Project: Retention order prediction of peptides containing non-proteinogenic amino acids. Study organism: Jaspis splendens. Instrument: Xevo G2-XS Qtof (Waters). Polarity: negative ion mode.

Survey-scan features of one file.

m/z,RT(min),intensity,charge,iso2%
417.904,6.48,1.6e3,1,-
663.104,6.50,6.8e2,-,-
197.809,6.51,1.9e3,-,-
199.806,6.52,8.7e2,-,-
197.809,6.56,1.4e3,-,-
195.812,6.57,1.3e3,-,-
256.069,6.58,7.6e2,-,-
197.813,6.61,7.0e2,-,-
255.067,6.66,1.1e3,-,-
601.063,6.67,8.5e2,-,-
197.808,6.69,1.1e3,-,-
601.064,6.71,1.1e3,1,-
299.019,6.71,7.2e2,1,-
199.805,6.79,6.6e2,-,-
197.807,6.79,1.2e3,-,-
195.812,6.82,1.3e3,-,-
857.500,6.83,1.1e3,-,-
199.808,6.84,7.4e2,-,-
857.493,6.86,8.6e2,-,-
197.806,6.86,9.9e2,-,-
116.929,6.89,9.5e2,-,-
857.500,6.91,9.3e2,-,-
195.812,6.93,1.0e3,-,-
197.810,6.93,1.5e3,-,-
857.494,6.97,9.8e2,-,-
857.510,6.98,7.5e2,-,-
197.808,6.99,1.1e3,-,-
857.487,7.00,9.7e2,-,-
116.929,7.05,8.0e2,-,-
199.807,7.06,6.9e2,-,-
195.811,7.06,1.1e3,-,-
195.813,7.08,1.2e3,-,-
239.072,7.08,1.8e3,-,-
116.934,7.09,8.4e2,-,-
239.072,7.10,2.5e3,1,-
197.809,7.12,1.8e3,-,-
195.812,7.13,1.3e3,-,-
401.917,7.13,9.0e2,-,-
199.806,7.14,8.6e2,-,-
401.912,7.15,1.2e3,-,-
199.803,7.15,6.8e2,-,-
239.072,7.15,3.6e3,-,-
116.928,7.16,1.1e3,-,-
240.073,7.16,7.0e2,-,-
195.816,7.16,1.3e3,-,-
399.916,7.16,1.1e3,-,-
199.806,7.16,9.1e2,-,-
195.812,7.18,1.0e3,-,-
197.809,7.21,1.3e3,-,-
239.074,7.22,9.9e2,1,-
197.811,7.25,1.1e3,-,-
116.926,7.26,7.6e2,-,-
197.808,7.31,1.0e3,-,-
201.151,7.36,7.7e2,-,-
199.805,7.37,6.9e2,-,-
116.930,7.39,8.6e2,-,-
401.915,7.42,6.8e2,-,-
199.806,7.42,1.0e3,-,-
116.931,7.43,9.8e2,-,-
199.804,7.43,7.3e2,-,-
241.079,7.44,1.0e3,-,-
199.806,7.44,7.4e2,-,-
195.814,7.44,1.5e3,-,-
239.073,7.45,4.6e4,-,-
195.811,7.45,1.3e3,-,-
116.931,7.45,8.5e2,-,-
240.076,7.45,8.1e3,-,-
197.809,7.46,1.6e3,-,-
195.812,7.48,1.2e3,-,-
179.036,7.52,7.1e2,-,-
116.931,7.53,9.3e2,-,-
199.805,7.53,7.1e2,-,-
179.038,7.54,6.7e2,-,-
240.074,7.55,9.5e2,-,-
195.810,7.56,1.1e3,-,-
195.814,7.57,1.2e3,-,-
269.086,7.58,8.0e2,-,-
269.089,7.58,7.3e2,-,-
311.095,7.58,1.6e4,-,-
179.035,7.58,9.0e2,1,-
287.094,7.59,6.7e2,-,-
312.098,7.60,3.5e3,-,-
199.809,7.61,6.8e2,-,-
827.494,7.63,7.5e2,-,-
827.480,7.63,6.6e2,1,-
293.175,7.64,9.1e2,-,-
195.812,7.65,9.0e2,-,-
197.807,7.68,9.7e2,-,-
116.931,7.68,1.0e3,-,-
293.177,7.71,1.5e3,-,-
827.488,7.72,7.9e2,-,-
293.174,7.78,8.7e2,1,-
197.812,7.84,9.5e2,-,-
195.811,7.84,8.9e2,-,-
248.140,7.86,6.9e2,-,-
116.929,7.86,1.0e3,-,-
401.108,7.91,8.5e2,-,-
401.104,7.92,8.7e2,-,-
239.072,7.93,6.8e2,-,-
239.068,7.94,7.4e2,-,-
401.110,7.94,7.8e2,-,-
199.806,7.94,6.7e2,-,-
417.948,7.95,9.9e2,-,-
239.072,7.95,6.8e2,-,-
247.136,7.96,4.9e3,-,-
195.812,7.97,1.3e3,-,-
256.108,7.98,8.5e2,-,-
415.954,7.98,7.5e2,-,-
415.948,7.99,9.6e2,-,-
239.075,7.99,7.3e2,-,-
256.113,8.00,8.0e2,-,-
199.805,8.01,7.6e2,-,-
199.805,8.05,7.4e2,-,-
197.809,8.07,1.8e3,-,-
415.948,8.08,1.4e3,-,-
256.108,8.08,1.2e3,1,-
415.942,8.08,1.3e3,1,-
255.104,8.09,6.2e3,-,-
121.030,8.09,7.2e2,-,-
116.928,8.10,1.5e3,-,-
195.813,8.10,1.2e3,-,-
417.943,8.10,1.0e3,-,-
199.807,8.10,7.0e2,-,-
256.104,8.10,1.0e3,-,-
256.107,8.10,1.1e3,-,-
195.812,8.12,8.2e2,-,-
197.808,8.13,1.1e3,-,-
116.933,8.15,8.9e2,-,-
195.809,8.18,6.8e2,-,-
197.812,8.20,1.1e3,-,-
195.813,8.23,8.2e2,-,-
240.076,8.23,1.2e3,-,-
240.074,8.25,1.1e3,-,-
240.076,8.28,1.5e3,-,-
197.806,8.30,6.7e2,-,-
240.086,8.30,8.5e2,1,-
239.073,8.31,1.1e4,1,-
197.809,8.34,7.6e2,-,-
116.933,8.37,1.0e3,-,-
195.812,8.39,6.6e2,-,-
827.482,8.43,7.0e2,1,-
197.809,8.46,7.4e2,-,-
197.808,8.51,8.4e2,-,-
197.808,8.57,7.7e2,-,-
827.486,8.58,1.3e3,-,-
195.811,8.58,8.3e2,-,-
828.490,8.59,7.2e2,-,-
503.344,8.63,6.8e2,-,-
195.809,8.64,6.9e2,-,-
195.811,8.81,7.3e2,-,-
197.808,8.82,7.3e2,-,-
197.808,8.94,7.7e2,-,-
116.933,8.98,8.9e2,-,-
266.131,9.08,1.7e3,-,-
267.131,9.10,1.0e3,-,-
195.813,9.13,7.0e2,-,-
197.808,9.16,9.3e2,-,-
389.992,9.17,9.4e2,1,-
100.933,9.17,6.7e2,-,-
389.989,9.19,1.2e3,-,-
391.988,9.19,1.1e3,-,-
116.929,9.21,2.4e3,1,-
267.102,9.21,7.9e2,-,-
267.106,9.25,8.4e2,-,-
197.807,9.26,7.2e2,-,-
197.810,9.27,6.9e2,-,-
391.985,9.27,8.0e2,-,-
195.810,9.27,7.2e2,-,-
134.895,9.29,6.6e2,-,-
265.126,9.29,1.3e5,1,3
389.990,9.29,1.2e3,-,-
391.991,9.29,1.1e3,1,-
267.102,9.30,9.6e2,-,-
809.479,9.39,7.7e2,1,-
116.936,9.39,6.8e2,-,-
809.465,9.41,8.0e2,1,-
803.453,9.43,1.8e3,-,-
116.932,9.44,1.7e3,-,-
785.449,9.44,3.1e3,-,-
883.415,9.45,1.3e3,1,-
802.467,9.46,2.0e3,-,-
883.426,9.46,2.0e3,-,-
787.446,9.46,6.6e2,-,-
803.448,9.47,1.8e3,-,-
1567.935,9.47,6.8e2,-,-
786.443,9.47,2.7e3,-,-
265.123,9.47,9.3e2,-,-
1568.964,9.47,9.0e2,-,-
1534.032,9.48,6.6e2,-,-
787.441,9.48,7.8e2,-,-
884.436,9.50,1.3e3,-,-
815.515,9.50,7.7e2,-,-
804.454,9.50,7.4e2,-,-
1569.962,9.50,1.2e3,-,-
100.934,9.51,1.1e3,-,-
786.465,9.51,9.4e2,-,-
913.426,9.51,6.9e2,-,-
804.460,9.51,1.2e3,-,-
779.408,9.52,7.5e2,-,-
1567.944,9.53,1.3e3,-,-
